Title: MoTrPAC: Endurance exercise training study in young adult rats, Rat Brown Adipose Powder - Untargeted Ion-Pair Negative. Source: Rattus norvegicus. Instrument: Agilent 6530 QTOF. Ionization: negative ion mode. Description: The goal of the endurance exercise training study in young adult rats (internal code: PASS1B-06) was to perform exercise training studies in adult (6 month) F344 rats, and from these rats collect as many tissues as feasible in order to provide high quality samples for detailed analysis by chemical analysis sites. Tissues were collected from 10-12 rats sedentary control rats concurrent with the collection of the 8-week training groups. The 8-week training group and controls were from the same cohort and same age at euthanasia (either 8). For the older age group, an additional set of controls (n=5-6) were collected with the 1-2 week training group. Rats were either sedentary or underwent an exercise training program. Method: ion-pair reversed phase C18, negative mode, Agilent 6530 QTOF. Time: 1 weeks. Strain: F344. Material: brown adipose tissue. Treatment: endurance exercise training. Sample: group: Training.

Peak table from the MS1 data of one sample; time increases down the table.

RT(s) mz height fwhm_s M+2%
387 204.048 2.6e3 10 -
388 359.027 9.3e3 6 -
388 426.993 7.0e3 8 -
388 314.981 6.1e3 5 -
388 320.997 4.5e3 6 -
388 441.031 4.4e3 6 -
388 459.004 4.2e3 4 -
388 448.978 4.1e3 3 -
388 471.040 3.5e3 6 -
388 395.054 3.3e3 5 -
388 539.005 3.3e3 4 -
388 283.041 2.9e3 6 -
388 433.011 2.8e3 7 -
388 354.937 2.7e3 9 -
389 171.027 1.0e4 8 -
389 329.017 1.0e4 9 -
389 336.963 4.5e3 6 -
389 208.983 4.3e3 7 -
389 453.007 4.2e3 8 -
389 368.972 4.2e3 12 -
389 146.983 4.2e3 7 -
389 335.033 3.4e3 8 -
389 206.961 3.3e3 13 -
389 418.967 3.1e3 8 -
389 428.995 3.1e3 9 -
389 342.980 2.7e3 8 -
389 396.985 2.6e3 6 -
389 365.043 2.6e3 7 -
390 411.020 6.0e3 8 -
390 306.952 4.6e3 9 -
390 264.904 3.0e3 9 -
390 450.975 2.9e3 14 -
390 401.012 2.8e3 6 -
390 180.920 2.5e3 6 -
390 405.003 2.4e3 14 -
391 341.023 1.2e4 14 -
391 204.965 8.3e3 10 -
391 287.052 5.8e3 6 -
391 434.941 3.4e3 5 -
391 312.969 3.3e3 9 -
391 111.020 3.3e3 7 -
391 446.955 3.0e3 9 -
391 535.011 2.7e3 10 -
391 446.986 2.6e3 6 -
391 288.963 2.4e3 10 -
392 229.012 1.2e4 7 -
392 398.982 6.5e3 15 -
392 286.969 5.5e3 9 -
392 328.939 3.6e3 8 -
392 100.934 3.3e3 16 -
392 489.042 2.6e3 9 -
393 381.009 1.1e4 16 -
393 346.296 5.8e3 18 -
393 311.015 5.2e3 8 -
393 374.992 5.0e3 16 -
393 348.972 4.8e3 7 -
393 392.965 3.7e3 15 -
393 444.959 2.8e3 14 -
393 326.985 2.8e3 5 -
394 316.979 9.2e3 16 -
394 236.947 3.4e3 6 -
394 474.968 3.3e3 16 -
394 242.964 3.1e3 7 -
394 520.998 2.7e3 12 -
394 490.989 2.6e3 11 -
394 598.956 2.4e3 11 -
395 276.941 1.1e4 12 -
395 358.946 9.6e3 9 -
395 388.955 6.1e3 11 -
395 519.054 5.6e3 10 -
395 408.990 5.4e3 7 -
395 305.023 5.1e3 15 -
395 549.064 4.6e3 6 -
395 400.975 4.5e3 12 -
395 440.958 4.1e3 11 -
395 480.986 4.0e3 15 -
395 160.963 3.3e3 6 -
395 194.940 3.3e3 16 -
395 522.961 2.8e3 5 -
395 436.942 2.8e3 16 -
395 294.914 2.5e3 5 -
395 393.016 2.5e3 7 -
395 346.056 2.5e3 21 -
395 272.975 2.4e3 6 -
395 212.910 2.4e3 9 -
395 484.976 2.4e3 6 -
395 495.062 2.4e3 5 -
396 340.994 8.9e3 13 -
396 282.958 6.1e3 12 -
396 378.980 5.9e3 12 -
396 200.955 5.4e3 9 -
396 498.985 5.0e3 11 -
396 363.012 4.4e3 7 -
396 555.082 4.3e3 7 -
396 377.055 3.8e3 6 -
396 476.958 3.4e3 10 -
396 482.974 3.4e3 11 -
396 281.005 3.2e3 7 -
396 287.023 3.2e3 8 -
396 498.938 2.5e3 12 -
